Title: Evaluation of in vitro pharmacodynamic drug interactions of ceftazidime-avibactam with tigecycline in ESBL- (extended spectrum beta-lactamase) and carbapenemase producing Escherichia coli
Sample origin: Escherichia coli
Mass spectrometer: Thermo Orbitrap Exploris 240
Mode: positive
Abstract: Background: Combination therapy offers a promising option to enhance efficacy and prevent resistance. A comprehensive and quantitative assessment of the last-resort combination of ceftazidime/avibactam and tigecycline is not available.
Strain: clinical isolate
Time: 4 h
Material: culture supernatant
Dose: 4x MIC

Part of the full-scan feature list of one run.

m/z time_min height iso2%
778.9136 0.94 2.9e4 -
159.0762 0.94 2.9e4 -
98.0599 0.95 2.3e5 -
368.2541 0.95 4.7e4 -
134.1060 0.95 4.5e4 -
343.2420 0.95 3.1e4 -
288.1914 0.95 3.1e4 -
131.1177 0.97 6.3e5 -
106.0497 0.97 2.6e5 -
271.2014 0.97 1.7e5 -
216.1340 0.97 2.8e4 -
185.1282 0.98 8.8e4 -
331.2013 0.98 5.5e4 -
476.3056 0.98 3.6e4 -
195.1491 0.98 3.3e4 -
173.0741 0.98 2.9e4 -
84.0806 1.00 3.2e5 -
305.1856 1.00 5.6e4 -
112.1120 1.00 4.4e4 -
218.1496 1.00 2.9e4 -
60.0443 1.01 9.5e5 -
100.0755 1.01 5.8e5 -
263.1423 1.01 4.4e4 -
143.0894 1.01 4.2e4 -
294.1808 1.01 3.4e4 -
279.0932 1.01 3.2e4 -
261.1267 1.01 3.1e4 -
125.1071 1.01 3.0e4 -
133.0316 1.03 6.2e5 -
432.2798 1.03 4.9e4 -
230.2475 1.03 4.8e4 -
151.0864 1.03 4.0e4 -
179.0926 1.03 3.7e4 -
201.0868 1.03 3.7e4 -
610.6234 1.03 2.9e4 -
161.0919 1.03 2.9e4 -
106.0497 1.04 2.8e5 -
287.1962 1.04 9.3e4 -
388.2537 1.04 7.8e4 -
151.0571 1.04 3.4e4 -
210.1235 1.04 3.4e4 -
200.1109 1.04 3.0e4 -
148.0772 1.06 5.9e4 -
778.5155 1.06 5.8e4 -
344.2275 1.06 5.7e4 -
556.4411 1.06 4.2e4 -
103.1309 1.06 3.9e4 -
175.0864 1.06 3.8e4 -
275.1058 1.06 3.0e4 -
98.0599 1.07 2.2e5 -
165.1020 1.07 5.6e4 -
300.2013 1.07 5.4e4 -
278.1577 1.07 3.6e4 -
145.0687 1.07 3.3e4 -
283.1747 1.09 1.1e5 -
313.1754 1.09 3.6e4 -
110.0587 1.09 3.5e4 -
304.1764 1.09 3.4e4 -
273.1267 1.09 3.4e4 -
166.0907 1.09 3.4e4 -
239.1487 1.11 3.0e5 -
354.2383 1.11 1.4e5 -
246.2425 1.11 5.8e4 -
132.1050 1.11 4.5e4 -
265.1155 1.11 4.5e4 -
168.1017 1.11 4.0e4 -
187.1439 1.11 3.3e4 -
261.1230 1.12 6.2e5 -
84.0442 1.12 2.4e5 -
171.1126 1.12 1.1e5 -
228.4189 1.12 5.8e4 -
245.1129 1.12 5.1e4 -
527.8487 1.12 4.3e4 -
60.0443 1.14 8.9e5 -
195.1225 1.14 4.1e5 -
169.0970 1.14 2.6e5 -
192.0865 1.14 7.5e4 -
134.0445 1.14 3.8e4 -
139.1228 1.14 3.5e4 -
140.9955 1.14 3.4e4 -
552.3382 1.14 3.3e4 -
234.1527 1.14 3.3e4 -
238.1549 1.14 2.9e4 -
218.2112 1.15 4.7e5 -
174.1851 1.15 2.2e5 -
75.0632 1.15 3.7e4 -
124.0866 1.15 3.6e4 -
222.1236 1.15 3.4e4 -
74.0963 1.17 2.7e5 -
238.0990 1.17 2.5e5 -
132.0984 1.17 4.2e4 -
319.2839 1.17 3.6e4 -
134.0709 1.18 3.0e4 -
148.0773 1.20 6.8e4 -
96.0443 1.20 6.0e4 -
133.0983 1.20 2.9e4 -
104.0705 1.21 1.2e6 -
356.2176 1.21 9.0e5 -
121.0645 1.21 7.0e4 -
275.1426 1.21 5.7e4 -
